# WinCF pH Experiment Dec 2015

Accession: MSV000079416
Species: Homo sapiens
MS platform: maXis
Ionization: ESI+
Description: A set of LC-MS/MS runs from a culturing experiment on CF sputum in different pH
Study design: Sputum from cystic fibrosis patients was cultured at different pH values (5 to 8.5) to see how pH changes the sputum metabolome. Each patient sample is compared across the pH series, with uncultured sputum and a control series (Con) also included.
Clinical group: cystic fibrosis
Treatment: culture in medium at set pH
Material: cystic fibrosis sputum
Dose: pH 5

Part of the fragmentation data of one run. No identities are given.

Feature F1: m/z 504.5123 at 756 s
{"ions": [[121.096, 24.7], [158.958, 19.8], [176.067, 27.0], [178.992, 25.5], [184.070, 23.6], [195.100, 22.8], [284.324, 25.1], [293.178, 24.7], [382.403, 21.3], [501.424, 21.7], [501.517, 85.9], [502.452, 26.6], [502.512, 52.1], [504.510, 100.0]]}

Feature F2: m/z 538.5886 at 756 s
{"ions": [[254.283, 1.7], [264.265, 1.2], [268.295, 1.5], [270.312, 1.1], [282.273, 1.3], [282.311, 11.5], [283.315, 1.7], [284.289, 2.4], [286.305, 7.4], [482.523, 1.3], [520.577, 6.4], [521.583, 3.4], [536.574, 23.4], [538.589, 100.0]]}

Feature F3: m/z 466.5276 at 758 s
{"ions": [[97.100, 6.6], [104.110, 9.5], [184.987, 7.4], [187.058, 9.1], [198.955, 6.9], [212.227, 6.6], [256.258, 7.2], [258.278, 8.1], [260.950, 7.8], [312.331, 14.1], [354.215, 9.3], [393.659, 6.9], [464.479, 12.0], [466.527, 100.0]]}

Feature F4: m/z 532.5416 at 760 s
{"ions": [[121.056, 12.9], [125.090, 15.5], [237.106, 12.0], [260.155, 10.0], [268.295, 20.8], [284.287, 10.8], [419.130, 9.8], [450.493, 10.0], [472.407, 10.2], [473.467, 10.4], [529.356, 11.4], [529.550, 21.8], [530.516, 15.7], [532.542, 100.0]]}

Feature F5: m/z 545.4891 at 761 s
{"ions": [[124.088, 12.1], [133.099, 10.1], [191.103, 11.8], [213.099, 9.7], [216.976, 13.0], [264.275, 13.0], [325.155, 10.4], [343.024, 12.1], [466.397, 9.9], [487.434, 10.1], [500.463, 9.7], [543.372, 11.6], [543.568, 44.2], [545.489, 100.0]]}

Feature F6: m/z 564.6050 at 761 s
{"ions": [[252.267, 18.7], [254.282, 12.3], [264.265, 100.0], [265.268, 22.7], [270.313, 13.0], [282.275, 19.3], [282.312, 36.1], [283.314, 10.9], [311.265, 9.5], [520.574, 20.3], [523.558, 9.6], [561.524, 11.3], [562.594, 10.4], [564.608, 12.0]]}

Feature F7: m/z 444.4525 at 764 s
{"ions": [[124.083, 8.4], [130.093, 9.7], [149.137, 10.5], [175.001, 8.4], [184.975, 7.9], [247.069, 9.9], [255.124, 8.1], [259.166, 7.6], [269.306, 7.9], [275.118, 9.0], [327.021, 7.8], [372.144, 8.6], [427.105, 8.1], [444.454, 100.0]]}

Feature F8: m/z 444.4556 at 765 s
{"ions": [[161.018, 8.3], [191.064, 8.4], [198.225, 8.8], [205.048, 8.3], [256.211, 13.1], [277.253, 9.2], [279.106, 9.5], [283.260, 9.9], [306.159, 10.8], [333.267, 8.3], [345.130, 8.3], [401.272, 8.4], [429.295, 9.3], [444.452, 100.0]]}

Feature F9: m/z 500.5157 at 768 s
{"ions": [[95.084, 3.8], [149.095, 5.3], [181.948, 3.9], [241.272, 4.1], [242.283, 4.1], [268.300, 4.8], [271.325, 3.9], [338.739, 4.0], [363.288, 4.2], [496.224, 4.1], [497.570, 66.7], [497.680, 4.8], [498.576, 15.8], [500.516, 100.0]]}

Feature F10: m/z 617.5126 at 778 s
{"ions": [[135.111, 12.2], [169.077, 10.8], [218.919, 10.4], [264.267, 16.9], [266.287, 11.8], [283.277, 11.0], [294.133, 10.2], [336.319, 15.7], [359.311, 11.2], [359.341, 10.6], [373.227, 10.6], [482.357, 12.4], [615.575, 16.9], [617.508, 100.0]]}

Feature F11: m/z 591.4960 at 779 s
{"ions": [[264.257, 16.0], [270.284, 21.2], [290.221, 16.0], [308.289, 20.7], [308.322, 19.1], [314.328, 18.9], [319.122, 15.7], [325.319, 41.6], [331.180, 14.7], [543.429, 16.2], [588.529, 17.8], [589.380, 15.2], [589.535, 25.1], [591.493, 100.0]]}

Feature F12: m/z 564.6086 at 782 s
{"ions": [[254.284, 40.1], [264.272, 33.7], [282.312, 100.0], [284.297, 35.5], [286.304, 18.0], [287.317, 16.4], [296.296, 20.8], [345.201, 17.0], [510.567, 32.1], [522.608, 16.4], [561.411, 16.7], [562.471, 20.6], [562.536, 59.9], [562.593, 19.8]]}

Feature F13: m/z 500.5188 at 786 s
{"ions": [[158.971, 3.1], [162.994, 3.2], [241.271, 2.9], [269.304, 2.9], [283.319, 4.8], [286.310, 4.3], [287.312, 3.0], [363.218, 2.9], [402.345, 2.9], [479.536, 5.2], [497.570, 31.7], [498.564, 6.7], [498.579, 12.4], [500.518, 100.0]]}

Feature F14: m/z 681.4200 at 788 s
{"ions": [[161.129, 11.1], [176.066, 20.3], [226.951, 10.6], [289.149, 11.5], [315.020, 12.8], [376.357, 10.1], [381.142, 14.6], [382.142, 11.1], [383.126, 16.1], [386.181, 14.0], [437.190, 13.1], [494.567, 18.8], [495.572, 13.6], [681.420, 100.0]]}

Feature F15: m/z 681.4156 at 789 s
{"ions": [[198.870, 13.7], [216.918, 13.8], [234.027, 10.6], [282.286, 13.0], [325.069, 10.8], [327.068, 11.4], [342.864, 11.1], [381.137, 17.1], [440.190, 11.9], [470.737, 14.6], [510.565, 11.9], [518.626, 12.4], [589.343, 10.6], [681.416, 100.0]]}

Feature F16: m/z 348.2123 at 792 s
{"ions": [[108.079, 10.5], [124.084, 10.9], [135.111, 9.3], [143.084, 9.8], [148.085, 40.5], [206.136, 34.1], [207.143, 10.0], [222.095, 10.5], [230.137, 100.0], [231.143, 15.1], [232.145, 9.5], [248.146, 32.6], [250.128, 12.8], [290.156, 9.5]]}

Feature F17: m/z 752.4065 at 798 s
{"ions": [[146.979, 25.2], [184.071, 100.0], [185.079, 15.1], [186.073, 8.5], [204.085, 11.6], [272.293, 8.0], [286.312, 8.2], [573.483, 8.6], [627.515, 9.3], [684.415, 8.2], [698.240, 8.9], [709.379, 35.7], [710.393, 17.9], [711.377, 24.4]]}

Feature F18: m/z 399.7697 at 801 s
{"ions": [[125.133, 19.5], [184.069, 46.4], [295.196, 24.7], [313.204, 27.3], [319.191, 56.5], [320.198, 45.8], [321.208, 47.1], [331.220, 33.3], [337.203, 100.0], [338.221, 29.7], [339.215, 85.9], [340.222, 28.9], [357.228, 46.9], [358.346, 20.3]]}

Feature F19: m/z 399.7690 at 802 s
{"ions": [[181.022, 20.2], [184.073, 32.4], [232.931, 18.8], [264.262, 17.7], [279.212, 22.6], [313.200, 22.8], [319.190, 33.7], [321.208, 39.9], [331.216, 24.2], [337.200, 46.1], [338.198, 23.5], [339.214, 100.0], [346.341, 20.6], [357.230, 20.0]]}

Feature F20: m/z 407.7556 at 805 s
{"ions": [[97.101, 33.5], [138.136, 37.1], [184.070, 67.0], [214.913, 30.3], [264.265, 50.2], [287.969, 32.6], [295.194, 35.3], [331.212, 44.8], [331.954, 33.9], [335.166, 100.0], [337.176, 46.6], [350.173, 33.5], [352.193, 34.8], [355.187, 56.1]]}

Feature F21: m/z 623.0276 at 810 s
{"ions": [[186.077, 65.9], [223.900, 49.6], [297.109, 48.8], [315.926, 52.0], [391.012, 48.8], [393.970, 61.0], [411.797, 54.5], [417.172, 56.9], [455.500, 61.0], [473.996, 50.4], [477.995, 64.2], [495.924, 61.8], [520.001, 53.7], [623.027, 100.0]]}

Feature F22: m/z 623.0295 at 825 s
{"ions": [[103.122, 21.7], [195.116, 21.4], [309.930, 18.5], [314.870, 15.3], [319.164, 18.2], [382.893, 17.8], [391.381, 16.4], [457.985, 16.4], [477.993, 43.8], [521.874, 18.5], [529.157, 16.4], [540.003, 50.6], [546.914, 20.3], [623.028, 100.0]]}
